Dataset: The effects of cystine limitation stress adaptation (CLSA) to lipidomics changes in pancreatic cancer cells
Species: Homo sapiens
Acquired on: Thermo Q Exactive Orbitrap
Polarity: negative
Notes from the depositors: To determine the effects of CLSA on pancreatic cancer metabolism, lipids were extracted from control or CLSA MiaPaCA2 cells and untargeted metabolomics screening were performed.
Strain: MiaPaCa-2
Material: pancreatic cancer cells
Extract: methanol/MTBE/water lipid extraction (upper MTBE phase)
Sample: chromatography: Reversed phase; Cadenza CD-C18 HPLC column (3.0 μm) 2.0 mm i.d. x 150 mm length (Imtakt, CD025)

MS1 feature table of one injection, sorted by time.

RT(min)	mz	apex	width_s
11.81	233.1035	1.8e5	34
11.81	269.1031	1.8e5	12
11.81	213.1503	1.6e5	77
11.81	549.2550	1.5e5	24
11.81	357.1560	1.5e5	21
11.81	431.2293	1.5e5	20
11.81	365.1822	1.5e5	24
11.81	156.9819	1.4e5	54
11.81	465.1985	1.4e5	45
11.81	160.0705	1.3e5	29
11.81	405.2136	1.2e5	23
11.81	375.2030	1.2e5	39
11.81	535.2760	1.1e5	18
11.81	399.1667	1.1e5	18
11.81	285.2072	1.1e5	26
11.81	451.0393	1.0e5	69
11.81	261.1343	9.9e4	44
11.81	247.1190	9.7e4	20
11.81	269.1759	6.1e4	101
11.81	357.1924	5.4e4	57
11.87	361.1510	5.7e5	42
11.87	345.1560	5.5e5	21
11.87	257.1034	5.5e5	31
11.87	463.2191	5.0e5	21
11.87	299.1139	4.4e5	27
11.87	479.2139	4.2e5	18
11.87	315.1453	4.2e5	18
11.87	259.0824	4.1e5	18
11.87	143.0360	4.1e5	15
11.87	407.1929	4.0e5	24
11.87	175.0620	4.0e5	13
11.87	243.0876	3.9e5	21
11.87	447.2244	3.7e5	15
11.87	243.1239	3.5e5	18
11.87	445.3180	3.4e5	13
11.87	217.0722	3.3e5	15
11.87	477.2349	3.0e5	23
11.87	509.2245	2.8e5	26
11.87	373.1873	2.8e5	15
11.87	203.0569	2.8e5	29
